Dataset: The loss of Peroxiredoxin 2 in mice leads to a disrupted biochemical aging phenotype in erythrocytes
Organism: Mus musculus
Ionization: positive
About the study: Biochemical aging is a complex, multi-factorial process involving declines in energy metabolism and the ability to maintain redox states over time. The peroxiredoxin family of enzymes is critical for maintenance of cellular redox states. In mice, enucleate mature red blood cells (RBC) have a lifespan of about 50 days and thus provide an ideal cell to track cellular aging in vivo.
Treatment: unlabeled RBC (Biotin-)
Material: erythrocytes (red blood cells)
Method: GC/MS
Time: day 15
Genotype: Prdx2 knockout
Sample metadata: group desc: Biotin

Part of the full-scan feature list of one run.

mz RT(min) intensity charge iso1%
185.4 3.02 1.5e7 - -
143.2 3.03 7.6e5 - -
154.2 3.03 3.2e5 - -
179.9 3.04 4.1e5 - -
98.1 3.04 3.1e6 - -
221.1 3.06 7.6e7 1 24
205.1 3.06 6.3e6 1 23
219.7 3.06 3.5e6 - -
95.1 3.06 1.2e6 1 9
217.8 3.06 6.4e5 - -
225.1 3.06 4.0e5 - -
208.2 3.06 3.7e5 - -
72.0 3.10 5.4e6 - -
129.5 3.11 4.7e5 - -
130.1 3.12 3.3e6 - -
144.1 3.12 1.3e6 1 18
151.1 3.15 8.8e5 - -
244.1 3.15 4.5e5 1 16
58.1 3.16 2.3e6 - -
146.2 3.18 7.4e5 - -
147.1 3.19 7.7e6 1 15
153.0 3.19 4.7e6 1 13
155.0 3.19 1.8e6 1 9
66.1 3.19 1.0e6 - -
181.1 3.19 9.4e5 - -
131.1 3.19 8.3e5 - -
93.0 3.19 4.7e5 - -
151.9 3.19 4.2e5 - -
89.1 3.20 7.5e5 1 10
116.0 3.21 6.7e5 - -
151.0 3.29 5.0e5 1 14
71.8 3.29 4.1e5 - -
56.1 3.30 9.4e5 - -
69.0 3.30 7.8e5 - -
144.1 3.30 4.9e5 - -
204.1 3.31 4.1e5 1 20
59.1 3.31 3.8e5 - -
89.1 3.32 9.4e5 1 7
143.2 3.35 3.5e5 - -
203.2 3.38 9.5e5 1 15
114.1 3.38 5.0e5 - -
131.1 3.38 3.6e5 - -
147.1 3.38 1.0e7 1 15
66.1 3.38 8.5e5 - -
170.1 3.39 4.1e5 1 12
120.0 3.39 3.9e5 1 9
58.1 3.40 1.0e7 - -
101.1 3.40 7.8e6 - -
86.1 3.40 4.3e6 1 6
56.1 3.40 1.0e6 - -
72.0 3.40 2.7e6 - -
57.1 3.40 7.0e5 - -
69.1 3.41 3.3e6 - -
158.2 3.41 2.6e6 - -
143.1 3.41 8.8e5 - -
115.1 3.41 6.9e5 - -
142.0 3.41 6.4e5 - -
73.0 3.42 2.8e7 1 12
70.1 3.42 2.1e7 1 8
144.1 3.42 1.3e7 1 13
159.1 3.42 8.1e6 1 13
102.1 3.42 5.1e6 1 12
116.1 3.42 5.0e6 1 10
59.1 3.42 2.0e6 - -
100.1 3.42 1.2e6 - -
68.1 3.42 9.4e5 - -
142.6 3.42 8.7e5 - -
61.1 3.42 5.9e5 1 9
55.1 3.42 5.6e5 - -
131.1 3.42 5.5e5 - -
60.1 3.42 5.1e5 - -
54.1 3.42 4.6e5 - -
64.7 3.42 3.9e5 - -
158.1 3.45 6.5e5 - -
59.1 3.45 5.6e5 - -
130.1 3.45 4.0e6 1 14
59.1 3.50 4.8e6 1 9
114.1 3.50 6.3e5 - -
58.1 3.50 4.8e5 - -
174.2 3.50 2.0e7 1 19
100.0 3.50 1.7e7 1 10
73.0 3.50 1.5e7 1 8
86.0 3.50 3.5e6 - -
130.1 3.50 2.1e6 - -
173.2 3.50 2.0e6 - -
99.1 3.50 1.3e6 - -
189.2 3.50 1.1e6 1 20
117.0 3.50 9.2e5 1 17
172.4 3.50 8.9e5 - -
131.1 3.50 7.4e5 - -
87.1 3.50 5.3e5 - -
85.1 3.50 4.7e5 - -
116.0 3.50 4.3e5 - -
79.6 3.50 4.1e5 1 12
115.0 3.50 3.3e5 - -
172.0 3.51 3.8e5 - -
112.1 3.52 5.5e5 - -
56.1 3.52 1.6e7 1 3
71.1 3.52 6.4e6 - -
113.1 3.52 5.1e6 - -
70.1 3.52 2.3e6 - -
55.2 3.52 9.1e5 - -
54.1 3.52 8.3e5 - -
162.3 3.54 3.4e5 - -
163.1 3.54 1.7e6 1 19
151.1 3.54 3.0e5 1 13
171.1 3.55 6.3e6 1 20
170.2 3.55 9.9e5 - -
78.1 3.55 4.9e5 - -
64.0 3.55 3.6e5 - -
155.0 3.55 3.2e5 - -
142.8 3.56 2.6e6 - -
157.0 3.56 1.4e6 - -
85.1 3.56 4.9e5 - -
54.1 3.56 3.5e5 - -
73.0 3.57 8.0e7 1 7
144.1 3.57 7.4e7 1 11
158.1 3.57 2.2e7 1 15
59.1 3.57 9.6e6 1 8
70.1 3.57 4.7e6 - -
102.1 3.57 4.1e6 1 11
71.9 3.57 4.1e6 - -
100.1 3.57 3.7e6 - -
142.2 3.57 2.6e6 - -
58.1 3.57 2.2e6 - -
86.1 3.57 2.1e6 - -
57.1 3.57 2.0e6 - -
98.1 3.57 2.0e6 - -
56.1 3.57 1.8e6 - -
114.1 3.57 1.6e6 - -
55.1 3.57 1.4e6 - -
101.2 3.57 1.3e6 - -
156.1 3.57 1.1e6 - -
84.1 3.57 1.1e6 - -
141.0 3.57 8.5e5 - -
64.6 3.57 8.2e5 - -
128.1 3.57 7.5e5 - -
69.1 3.57 7.4e5 - -
99.2 3.57 7.3e5 - -
116.1 3.57 6.2e5 1 14
130.1 3.57 5.0e5 - -
115.2 3.57 4.4e5 - -
87.1 3.57 3.7e5 - -
68.1 3.57 3.3e5 - -
75.0 3.66 8.8e5 - -
86.1 3.66 4.7e5 - -
72.0 3.66 5.2e6 - -
87.1 3.66 4.0e6 1 5
58.1 3.66 2.9e6 - -
74.1 3.66 6.8e5 - -
55.1 3.67 4.1e5 - -
73.0 3.68 6.4e6 - -
130.1 3.68 4.4e6 1 12
158.2 3.68 8.8e5 1 13
59.1 3.68 5.8e5 1 10
116.1 3.68 3.2e5 - -
281.1 3.70 2.5e6 1 31
207.1 3.70 1.0e6 1 21
265.1 3.70 3.9e5 1 24
193.1 3.70 3.2e5 1 22
86.1 3.71 8.0e5 - -
175.0 3.72 3.6e5 - -
189.1 3.72 3.5e5 - -
73.0 3.72 7.9e6 1 8
221.1 3.72 6.1e6 1 21
263.2 3.72 8.0e5 1 31
205.1 3.72 7.1e5 - -
133.0 3.72 6.3e5 1 17
219.6 3.72 4.3e5 - -
191.1 3.72 3.4e5 - -
72.5 3.85 6.3e5 - -
126.2 3.88 5.6e5 - -
58.1 3.89 1.6e7 1 4
72.1 3.89 4.5e6 - -
115.1 3.89 3.1e6 1 9
100.1 3.89 8.1e5 1 14
55.2 3.89 4.0e5 - -
86.1 3.89 5.4e6 1 8
69.0 3.89 2.2e6 - -
183.1 3.89 2.1e6 1 6
125.9 3.89 2.1e6 1 8
56.1 3.89 2.0e6 - -
57.2 3.89 1.2e6 - -
71.2 3.89 1.0e6 - -
85.2 3.89 9.2e5 - -
169.1 3.89 7.2e5 1 18
70.1 3.89 6.9e5 - -
78.1 3.89 6.6e5 1 9
198.2 3.89 5.3e5 - -
114.4 3.89 3.8e5 - -
281.1 3.91 3.6e5 1 28
105.1 3.91 3.8e5 - -
75.0 3.96 9.1e5 - -
129.2 3.96 3.7e5 1 12
146.7 3.99 4.6e5 - -
71.4 4.03 3.8e5 - -
72.1 4.04 3.2e6 - -
86.1 4.04 9.3e5 - -
58.1 4.04 8.5e5 - -
126.1 4.04 8.4e5 1 12
